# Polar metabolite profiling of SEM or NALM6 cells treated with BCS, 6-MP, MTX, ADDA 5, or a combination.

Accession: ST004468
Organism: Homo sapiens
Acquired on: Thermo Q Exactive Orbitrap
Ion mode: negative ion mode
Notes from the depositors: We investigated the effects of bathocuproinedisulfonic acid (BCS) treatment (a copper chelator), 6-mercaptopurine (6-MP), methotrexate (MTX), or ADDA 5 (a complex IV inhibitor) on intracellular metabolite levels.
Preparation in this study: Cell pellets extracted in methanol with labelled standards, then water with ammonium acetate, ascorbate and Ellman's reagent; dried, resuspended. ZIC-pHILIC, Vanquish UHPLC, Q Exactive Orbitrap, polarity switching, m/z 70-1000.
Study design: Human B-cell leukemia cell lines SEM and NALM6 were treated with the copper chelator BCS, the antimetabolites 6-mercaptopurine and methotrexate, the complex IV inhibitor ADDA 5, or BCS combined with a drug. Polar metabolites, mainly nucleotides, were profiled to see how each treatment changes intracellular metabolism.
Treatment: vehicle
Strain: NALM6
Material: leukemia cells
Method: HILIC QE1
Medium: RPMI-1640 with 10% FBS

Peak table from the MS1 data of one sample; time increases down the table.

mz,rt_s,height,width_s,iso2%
321.965,200,1.3e6,5,-
168.046,200,1.2e6,6,-
198.986,200,1.2e6,5,-
244.007,200,1.2e6,5,-
108.022,200,1.2e6,8,-
108.004,200,1.1e6,5,-
167.994,200,1.1e6,5,-
215.005,200,1.1e6,5,-
139.981,200,1.1e6,5,-
220.974,200,1.1e6,8,-
200.998,200,1.1e6,5,-
141.019,200,1.1e6,5,-
140.051,200,1.1e6,5,-
139.964,200,1.1e6,5,-
137.978,200,1.1e6,5,-
643.941,200,1.1e6,8,-
183.971,200,1.0e6,6,-
218.975,200,9.4e5,5,-
117.019,200,9.2e5,6,-
178.987,200,8.9e5,6,-
108.995,200,8.7e5,6,-
261.662,202,1.3e6,10,-
322.980,204,1.7e6,6,-
99.009,204,1.3e6,11,-
230.995,204,9.5e5,8,-
237.977,204,8.0e5,6,-
261.975,209,5.5e6,7,-
812.921,209,4.1e6,13,-
322.980,209,2.9e6,4,-
520.964,209,2.8e6,11,-
220.974,209,2.7e6,8,-
395.007,209,2.5e6,6,-
353.975,209,2.2e6,15,-
307.000,209,2.1e6,11,-
259.964,209,1.5e6,10,-
320.973,209,1.5e6,17,-
394.758,209,1.3e6,13,-
378.988,209,1.3e6,8,-
302.015,209,1.2e6,8,-
436.046,209,7.5e5,6,-
263.972,210,1.9e6,8,-
305.979,210,7.6e5,8,-
822.912,211,5.5e6,16,-
214.987,211,3.8e6,11,-
243.985,211,2.4e6,8,-
105.020,211,1.5e6,10,-
241.974,211,1.4e6,6,-
277.996,212,4.3e6,3,-
290.980,212,3.4e6,14,-
261.990,212,1.9e6,3,-
115.004,214,6.1e6,6,-
258.094,216,3.2e6,17,-
395.176,216,1.8e6,9,-
261.975,217,6.0e6,3,-
255.063,217,2.7e6,9,-
91.728,217,2.5e6,16,-
353.974,217,2.4e6,5,-
228.997,219,6.8e6,15,-
87.884,219,6.2e6,13,-
225.997,219,4.2e6,13,-
229.016,219,2.8e6,8,-
230.995,219,1.4e6,11,-
352.981,220,2.9e6,12,-
228.008,220,2.4e6,14,-
305.971,223,6.1e6,6,-
257.869,223,4.3e6,6,-
258.031,223,2.3e6,10,-
307.009,223,1.8e6,5,-
416.947,223,1.7e6,8,-
237.977,223,1.7e6,4,-
258.039,223,1.6e6,5,-
257.955,223,1.6e6,5,-
260.003,223,1.1e6,5,-
293.969,223,1.0e6,8,-
182.010,225,7.2e6,8,-
258.008,225,6.1e6,8,-
136.004,225,5.4e6,5,-
278.984,225,4.9e6,7,-
134.007,225,4.9e6,13,-
229.976,225,4.5e6,4,-
321.985,225,4.3e6,4,-
208.974,225,3.9e6,11,-
154.981,225,2.9e6,5,-
492.933,225,2.7e6,3,-
335.017,225,2.7e6,5,-
219.982,225,2.6e6,6,-
302.015,225,2.2e6,3,-
257.935,225,1.7e6,17,-
274.001,225,1.5e6,5,-
244.008,225,1.5e6,5,-
322.980,225,1.3e6,5,-
364.992,225,9.8e5,12,-
261.958,225,8.8e5,6,-
413.083,225,8.3e5,4,-
138.002,227,5.0e6,30,-
259.966,227,4.0e6,6,-
395.941,228,1.7e6,8,-
643.942,228,1.3e6,6,-
307.015,228,7.5e5,8,-
258.024,228,1.2e6,5,-
